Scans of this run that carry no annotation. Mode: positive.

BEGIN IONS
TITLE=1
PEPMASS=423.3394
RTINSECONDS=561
218.9251 17
233.9182 18
354.2478 12
386.1823 12
405.2884 15
421.2227 11
421.3188 17
423.3424 100
END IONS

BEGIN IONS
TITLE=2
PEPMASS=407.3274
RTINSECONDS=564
134.9991 11
150.9741 16
156.8206 15
205.8565 18
215.0696 11
220.1665 12
226.9507 13
263.1357 20
321.3464 16
336.9917 18
341.0558 14
348.1011 13
348.4280 23
360.3082 12
371.1404 11
372.2070 11
381.2114 21
404.3072 18
405.1600 15
405.2241 13
405.3319 15
407.3259 100
END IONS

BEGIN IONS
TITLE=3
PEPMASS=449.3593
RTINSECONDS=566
105.9473 28
178.9823 25
226.9491 22
243.9436 22
261.0283 16
311.0027 20
313.1609 15
322.9931 24
350.8095 13
352.8216 20
370.8142 25
381.2927 29
385.1734 24
444.2840 12
447.1875 26
447.3295 55
447.3401 41
449.3634 100
END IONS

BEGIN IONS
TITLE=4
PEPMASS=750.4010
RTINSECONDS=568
253.0864 14
263.1230 18
307.8795 14
331.1280 15
351.0672 17
367.1255 16
387.2081 21
395.3413 14
505.1631 23
631.4279 23
659.1707 18
693.3569 29
704.7780 16
709.3820 100
710.3854 41
711.3709 42
726.7956 15
729.5185 14
731.8911 21
746.4523 15
746.9880 18
747.6731 15
END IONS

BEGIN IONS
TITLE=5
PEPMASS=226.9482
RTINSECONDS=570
157.0699 30
158.9669 100
160.9675 15
170.0929 20
211.1096 22
226.9512 28
END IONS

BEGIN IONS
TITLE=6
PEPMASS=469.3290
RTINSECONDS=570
160.0044 34
267.9648 25
268.9627 26
318.2072 30
349.7405 34
435.4142 23
438.8263 33
444.9094 20
466.5471 29
467.2825 39
467.3869 34
467.5334 38
469.3266 100
END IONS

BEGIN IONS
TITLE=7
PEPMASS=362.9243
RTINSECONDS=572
158.9615 77
226.8137 8
226.8706 8
226.9489 100
226.9862 14
227.2305 3
290.8663 14
294.9299 4
294.9982 13
308.7849 13
344.0584 11
355.9020 8
360.3170 14
361.1251 13
361.2008 13
361.2689 17
361.3237 12
END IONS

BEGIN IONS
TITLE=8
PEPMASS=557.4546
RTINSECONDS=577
109.1050 39
123.1182 37
216.9271 32
218.9250 33
281.2891 42
284.9158 44
315.1791 33
330.2520 31
352.8968 31
419.2827 29
425.8902 30
460.3561 30
513.4230 35
525.3566 34
532.3549 40
554.3723 33
554.4191 29
555.3615 29
555.4445 54
555.4975 29
555.5491 42
557.4595 100
END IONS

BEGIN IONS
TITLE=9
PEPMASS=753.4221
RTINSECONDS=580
388.1640 32
423.1634 32
684.6606 35
685.4254 76
685.4332 94
686.4351 46
688.0759 31
694.3637 42
695.3396 51
709.3804 100
711.3705 38
715.6460 44
717.5054 38
729.1907 31
748.8686 40
749.5105 33
750.1436 40
751.5037 40
751.6052 41
751.6401 33
751.6762 47
753.4153 34
END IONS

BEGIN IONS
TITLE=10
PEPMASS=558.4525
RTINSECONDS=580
134.0412 63
178.0518 61
226.9484 64
252.2765 73
282.2848 63
324.3434 56
347.1736 57
352.8961 67
362.9237 100
390.2253 46
400.8532 81
410.4133 57
423.1757 53
430.9203 53
447.3607 53
502.8755 60
554.5974 63
555.3757 54
555.4445 59
555.5165 64
556.4269 50
556.5099 49
END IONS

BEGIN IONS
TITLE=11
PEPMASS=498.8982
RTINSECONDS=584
158.9592 23
181.0952 11
184.8886 8
190.9289 6
194.8902 10
210.0329 8
226.9504 100
227.9507 17
228.9489 10
268.1675 10
294.9400 11
318.8580 7
362.9240 27
363.9221 7
364.9301 8
429.3317 9
430.9029 16
473.3220 11
496.3101 7
496.3943 11
497.2505 7
497.3260 9
END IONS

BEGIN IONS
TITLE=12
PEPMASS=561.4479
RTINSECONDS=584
151.1457 49
218.9225 63
226.9561 44
281.2963 50
283.2826 60
286.9052 38
294.9404 52
354.8898 40
362.9369 59
418.9534 49
420.8743 44
422.8856 45
430.9002 39
495.4104 39
532.2456 44
532.8887 39
556.8832 41
558.4389 51
558.5377 60
559.3876 73
559.4316 87
561.4466 100
END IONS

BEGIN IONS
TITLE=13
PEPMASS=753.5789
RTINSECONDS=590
119.9282 12
121.0994 12
162.9384 15
274.0728 12
293.2166 11
320.8548 12
325.2046 12
464.3496 12
499.3644 14
500.3752 12
532.4888 12
611.5160 11
683.5805 11
687.4190 12
694.3925 11
716.9412 12
733.9825 13
736.9728 13
750.4551 13
750.9677 17
751.1586 11
753.5797 100
END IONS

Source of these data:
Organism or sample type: Homo sapiens
Instrument: maXis
Study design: Skin swab samples were collected from 17 facial spots of one volunteer every day for 10 days to map the skin surface chemistry over time. Beauty products used by the subject were also analysed to relate skin molecules to product exposure.
Preparation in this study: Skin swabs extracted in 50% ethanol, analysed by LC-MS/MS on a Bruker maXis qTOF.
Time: day 10
Material: facial skin swab
Project: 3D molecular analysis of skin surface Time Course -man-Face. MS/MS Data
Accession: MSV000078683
